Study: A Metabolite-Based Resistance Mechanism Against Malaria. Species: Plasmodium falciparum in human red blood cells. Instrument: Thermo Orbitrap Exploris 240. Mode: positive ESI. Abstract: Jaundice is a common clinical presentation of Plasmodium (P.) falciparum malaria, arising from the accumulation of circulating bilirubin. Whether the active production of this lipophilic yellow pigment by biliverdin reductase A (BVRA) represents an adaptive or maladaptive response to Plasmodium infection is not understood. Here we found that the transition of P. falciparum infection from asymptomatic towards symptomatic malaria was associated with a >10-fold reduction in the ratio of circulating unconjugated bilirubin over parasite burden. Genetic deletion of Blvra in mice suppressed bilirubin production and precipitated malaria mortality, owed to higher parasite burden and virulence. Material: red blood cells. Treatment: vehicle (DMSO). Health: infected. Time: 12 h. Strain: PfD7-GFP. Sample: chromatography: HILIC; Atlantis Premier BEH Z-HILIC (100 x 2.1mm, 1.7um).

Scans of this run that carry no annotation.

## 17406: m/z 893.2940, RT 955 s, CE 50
433.7726 50
445.2089 52
467.1849 52
555.2805 55
654.3620 97
655.3595 59
767.4426 100

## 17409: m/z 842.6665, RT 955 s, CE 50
410.5830 87
654.3565 100
837.3449 94

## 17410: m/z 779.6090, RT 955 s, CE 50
413.6533 100
419.6420 69
474.3494 78
484.2859 73
508.2550 68
517.2914 87
527.8396 83
571.7247 80
589.5197 73
624.3388 78
637.8752 87
709.1766 76
761.4000 78

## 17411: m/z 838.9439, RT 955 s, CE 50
110.0713 100
120.0810 64
129.1025 67
187.8985 24

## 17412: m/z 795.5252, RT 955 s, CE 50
110.0714 100
119.0939 59
147.0290 64
340.0663 80
628.7614 71
661.1234 72

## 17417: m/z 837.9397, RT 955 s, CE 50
110.0712 100
150.9464 36
191.8552 38
434.9367 38

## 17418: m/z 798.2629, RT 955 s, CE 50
470.7213 88
760.4110 100

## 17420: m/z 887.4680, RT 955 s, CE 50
520.8063 100

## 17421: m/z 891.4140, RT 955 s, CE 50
400.1673 29
412.2171 21
467.1882 42
476.2752 23
497.2172 21
513.2671 19
524.2422 32
536.2856 23
553.3120 44
554.2989 41
573.2974 18
637.3336 24
654.3595 72
656.3732 31
693.3989 20
708.3611 24
726.3961 21
737.4087 27
749.4421 34
752.4364 21
767.4514 100
768.4490 35
769.4294 24
772.9184 35
773.4327 37
792.4297 21
813.4153 37
820.4776 23
866.5056 37
880.4862 29

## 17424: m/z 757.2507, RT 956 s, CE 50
483.3575 47
538.2277 54
553.3115 45
569.9380 45
635.3690 45
654.3622 100
664.4042 39
675.6865 40
757.2584 63

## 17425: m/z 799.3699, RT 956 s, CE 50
553.3118 88
572.0780 41
654.3540 100
749.4365 47
767.4328 66
768.4409 55
772.4347 65

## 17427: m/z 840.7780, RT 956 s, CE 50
412.2193 19
466.2758 23
467.1866 18
484.2852 19
524.2469 23
528.2394 18
546.2539 21
550.3080 20
553.3118 34
607.3488 21
637.3223 20
653.3519 19
654.3550 100
655.3675 38
656.3691 19
672.3791 21
693.3737 22
749.4446 30
750.4281 20
767.4377 100
768.4371 32
772.4229 36
772.9307 20
781.4152 18
813.4229 23
820.4821 40
821.4788 19
822.4254 19

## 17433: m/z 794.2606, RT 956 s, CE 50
86.0965 59
109.5731 49
110.0713 100
116.3025 53
240.6558 55
245.3169 55
365.0967 62

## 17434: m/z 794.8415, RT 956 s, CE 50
86.0968 94
110.0715 100
134.7958 88
239.3464 64

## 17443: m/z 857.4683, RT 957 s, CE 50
503.1765 77
725.9228 81
854.5095 100

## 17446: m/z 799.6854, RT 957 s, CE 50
524.4762 56
654.3573 67
692.8788 68
733.0547 59
767.4503 100

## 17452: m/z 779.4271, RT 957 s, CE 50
684.2158 100

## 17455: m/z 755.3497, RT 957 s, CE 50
99.0648 100
102.9948 92
179.9603 90
184.1018 87
391.7652 100

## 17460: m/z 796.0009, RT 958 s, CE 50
84.0807 39
86.0964 44
110.0709 100
120.0809 35
129.1029 28

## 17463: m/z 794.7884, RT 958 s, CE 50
459.9615 100
719.0555 95

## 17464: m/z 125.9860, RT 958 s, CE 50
84.9597 100
103.0886 83
104.9839 67
108.0448 94

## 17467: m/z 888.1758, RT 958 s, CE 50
110.0715 100
120.0802 34
129.1022 45
210.9616 25
624.6586 26
756.8065 27

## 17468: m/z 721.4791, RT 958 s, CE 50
767.4296 100
822.4119 93
839.8488 84
1003.5378 93

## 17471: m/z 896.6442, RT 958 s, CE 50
404.4426 72
425.2776 76
427.4304 78
436.5769 88
457.4375 71
492.7068 66
542.9420 66
550.9865 68
555.1907 67
620.6807 68
623.3331 75
644.7502 71
654.3584 85
683.4031 89
728.2236 82
730.2861 93
767.4346 100
777.1539 79
826.6367 89
845.0400 70
875.4657 83
875.6644 99
879.2191 79

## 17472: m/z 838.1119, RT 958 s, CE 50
99.5662 45
105.5646 46
110.0715 100
126.7945 65
138.6464 47
161.2535 49
198.7472 51

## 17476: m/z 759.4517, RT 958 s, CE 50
691.1678 87
754.7964 100

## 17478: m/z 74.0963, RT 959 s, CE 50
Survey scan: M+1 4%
40.3536 100

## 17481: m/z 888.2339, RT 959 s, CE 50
110.0712 100
113.6496 19
129.1022 56
173.3367 18
228.4254 37
249.3709 18

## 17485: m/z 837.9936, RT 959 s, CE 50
93.0447 37
102.8770 31
110.0714 100
116.8862 31
120.0805 39
133.8745 32
144.9034 30
162.1940 32
167.0738 36
168.1981 31
179.7800 35
192.9539 30
217.9634 32
229.7790 35
284.2364 30
312.3746 34
319.9291 30
357.8129 36
366.0247 32
378.9914 35
381.2494 32
387.0720 32
401.3181 33
408.8663 31
420.6909 31
440.4289 33
459.1146 37
500.5492 33
559.2645 30
565.9418 30
586.9955 31
630.5458 32
673.6078 36
705.3627 31
706.0948 40
713.6481 33

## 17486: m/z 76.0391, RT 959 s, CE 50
44.5340 63
49.1112 58
60.8290 61
73.3300 65
76.0395 100

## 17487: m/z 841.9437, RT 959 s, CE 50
400.1636 31
412.2243 27
417.2181 23
445.2044 17
466.2727 21
467.1919 39
476.2654 34
479.2752 17
481.7768 16
497.2179 23
524.2519 29
536.2833 19
553.3031 33
593.3303 22
621.3422 23
636.8623 28
654.3599 71
655.3579 39
656.3700 24
661.1046 17
729.4100 20
749.4476 40
767.4429 100
768.4525 30
772.4225 22
772.9347 32
791.4161 34
795.4114 29
820.4879 33
840.3944 27

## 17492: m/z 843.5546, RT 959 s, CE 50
553.3066 39
586.9584 40
654.3585 51
755.6403 37
767.4412 100
768.4313 53
772.4256 57
822.4178 44
828.4378 50
840.4521 63

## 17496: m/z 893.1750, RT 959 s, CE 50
503.7888 72
553.3080 90
893.1752 100

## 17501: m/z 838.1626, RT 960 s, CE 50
110.0716 100
110.4836 47
757.4402 51

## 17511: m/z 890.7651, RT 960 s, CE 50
400.1620 28
417.2114 20
441.1922 20
445.2096 22
467.1880 19
484.2873 19
497.2174 19
524.2477 32
538.2220 26
553.3093 51
554.2889 21
621.3436 26
637.3369 27
654.3558 90
655.3522 25
656.3611 16
693.3851 21
726.3901 20
749.4448 32
750.4332 18
767.4392 100
768.4440 44
772.4250 25
795.4050 19
808.4407 20
820.4857 34
851.4895 16
866.5038 46

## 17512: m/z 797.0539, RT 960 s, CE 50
400.1623 18
423.2056 17
458.2504 17
467.1881 33
476.2668 18
524.2479 16
527.8007 17
538.2225 23
553.3083 43
554.3045 20
582.2901 22
619.3386 18
620.3212 19
621.3521 19
636.8472 23
637.3301 18
654.3549 100
655.3600 40
726.3845 19
727.3875 16
749.4476 32
750.4265 24
757.4318 19
767.4397 82
768.4498 39
772.4279 23
787.7352 20
791.4210 21

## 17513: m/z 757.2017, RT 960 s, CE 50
524.2482 39
553.3160 61
636.8424 50
637.3292 36
654.3604 100

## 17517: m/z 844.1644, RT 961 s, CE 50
497.2080 92
654.3513 76
755.3882 66
767.4417 100

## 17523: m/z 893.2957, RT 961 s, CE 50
654.3608 100
668.3640 50
767.4403 79
770.4143 40

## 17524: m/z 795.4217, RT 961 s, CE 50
86.0960 68
110.0709 100
120.0813 65
171.9161 60
195.1243 57
332.8639 51
423.9623 87
